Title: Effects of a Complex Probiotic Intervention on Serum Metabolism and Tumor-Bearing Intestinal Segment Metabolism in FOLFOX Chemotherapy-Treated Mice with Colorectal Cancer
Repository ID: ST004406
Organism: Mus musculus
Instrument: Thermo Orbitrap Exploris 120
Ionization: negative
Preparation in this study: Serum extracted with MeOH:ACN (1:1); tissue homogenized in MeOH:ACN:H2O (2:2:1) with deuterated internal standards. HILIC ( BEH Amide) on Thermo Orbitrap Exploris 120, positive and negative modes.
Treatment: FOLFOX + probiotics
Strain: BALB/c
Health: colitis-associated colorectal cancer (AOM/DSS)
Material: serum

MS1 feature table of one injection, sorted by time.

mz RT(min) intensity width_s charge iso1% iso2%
353.232 0.84 6.9e5 7 1 21 -
339.252 0.84 5.6e5 2 - - -
375.180 0.84 5.2e5 17 1 23 -
195.086 0.84 4.8e5 5 - - -
135.066 0.84 4.4e5 5 - - -
254.014 0.84 4.2e5 21 - - -
127.001 0.84 3.6e5 10 - - -
157.050 0.84 3.0e5 7 - - -
143.071 0.84 2.7e5 3 - - -
321.136 0.84 2.7e5 5 - - -
236.004 0.84 2.2e5 15 - - -
517.387 0.84 1.8e5 9 - - -
956.574 0.84 1.6e5 7 - - -
170.996 0.84 1.4e5 6 - - -
344.959 0.84 1.3e5 5 - - -
234.961 0.84 1.0e5 5 - - -
595.491 0.84 9.8e4 5 - - -
368.214 0.84 9.3e4 8 - - -
132.867 0.84 9.3e4 6 - - -
360.933 0.84 9.1e4 5 - - -
295.066 0.84 9.1e4 5 - - -
155.020 0.84 8.6e4 5 - - -
257.238 0.84 8.2e4 4 - - -
146.965 0.85 1.3e6 9 - - -
212.979 0.85 9.9e5 9 - - -
200.128 0.85 9.5e5 18 1 13 -
173.117 0.85 8.7e5 5 - - -
331.190 0.85 5.3e5 3 - - -
789.572 0.85 2.6e5 9 1 45 -
897.601 0.85 2.5e5 11 - - -
869.561 0.85 2.1e5 9 - - -
300.986 0.85 1.8e5 7 - - -
503.157 0.85 1.7e5 9 - - -
432.975 0.85 1.1e5 3 - - -
293.050 0.85 1.1e5 9 - - -
465.357 0.85 9.5e4 3 - - -
970.536 0.85 7.6e4 4 - - -
399.183 0.86 1.2e6 3 1 19 -
174.055 0.86 6.5e5 3 - - -
244.997 0.86 5.3e5 15 - - -
329.232 0.86 5.0e5 5 - - -
365.088 0.86 3.2e5 9 - - -
299.185 0.86 3.0e5 4 - - -
272.991 0.86 2.9e5 10 - - -
307.003 0.86 2.1e5 7 - - -
322.977 0.86 1.2e5 7 - - -
208.027 0.86 1.1e5 9 - - -
257.014 0.86 1.0e5 6 - - -
281.069 0.86 9.5e4 8 - - -
389.107 0.87 2.2e5 4 - - -
118.992 0.87 1.1e5 27 - - -
267.060 0.87 1.1e5 10 - - -
903.545 0.87 9.8e4 6 - - -
901.691 0.87 7.7e4 3 - - -
301.091 0.88 3.2e5 5 - - -
345.092 0.88 1.4e5 4 - - -
229.019 0.88 1.1e5 9 - - -
191.019 0.89 1.7e6 23 1 9 -
89.012 0.89 6.4e5 14 - - -
361.112 0.89 2.9e5 5 - - -
257.076 0.89 2.9e5 5 - - -
377.267 0.89 2.4e5 4 - - -
324.063 0.89 2.0e5 9 - - -
377.195 0.89 1.9e5 14 - - -
314.063 0.89 1.9e5 13 - - -
259.190 0.89 1.6e5 3 - - -
366.985 0.89 1.3e5 9 - - -
407.979 0.89 1.2e5 7 - - -
364.090 0.89 8.1e4 7 - - -
312.958 0.89 6.7e4 5 - - -
323.002 0.90 6.6e5 7 - - -
543.022 0.90 6.3e5 5 - - -
483.271 0.90 3.5e5 18 1 26 -
1002.588 0.90 2.6e5 7 1 72 35
391.283 0.90 2.5e5 5 - - -
558.996 0.90 2.3e5 4 - - -
210.043 0.90 2.2e5 10 - - -
980.602 0.90 1.9e5 7 1 71 -
382.959 0.90 1.9e5 11 - - -
411.009 0.90 1.7e5 4 - - -
369.066 0.90 1.6e5 3 - - -
389.031 0.90 1.3e5 6 - - -
172.040 0.90 1.3e5 13 - - -
383.014 0.90 1.3e5 7 - - -
392.005 0.90 1.1e5 5 - - -
244.975 0.90 1.1e5 6 - - -
838.972 0.90 9.6e4 3 - - -
248.972 0.90 9.1e4 19 - - -
250.143 0.90 9.0e4 3 - - -
190.050 0.90 8.5e4 10 - - -
277.216 0.90 8.2e4 15 - - -
280.037 0.90 7.3e4 5 - - -
282.008 0.91 1.9e6 8 1 7 -
154.025 0.91 1.8e6 6 - - -
954.589 0.91 1.6e6 6 1 52 -
129.019 0.91 1.5e6 32 1 8 -
518.002 0.91 1.3e6 5 1 21 9
956.604 0.91 1.2e6 6 1 49 22
115.039 0.91 1.2e6 14 1 7 -
982.620 0.91 1.2e6 6 1 61 -
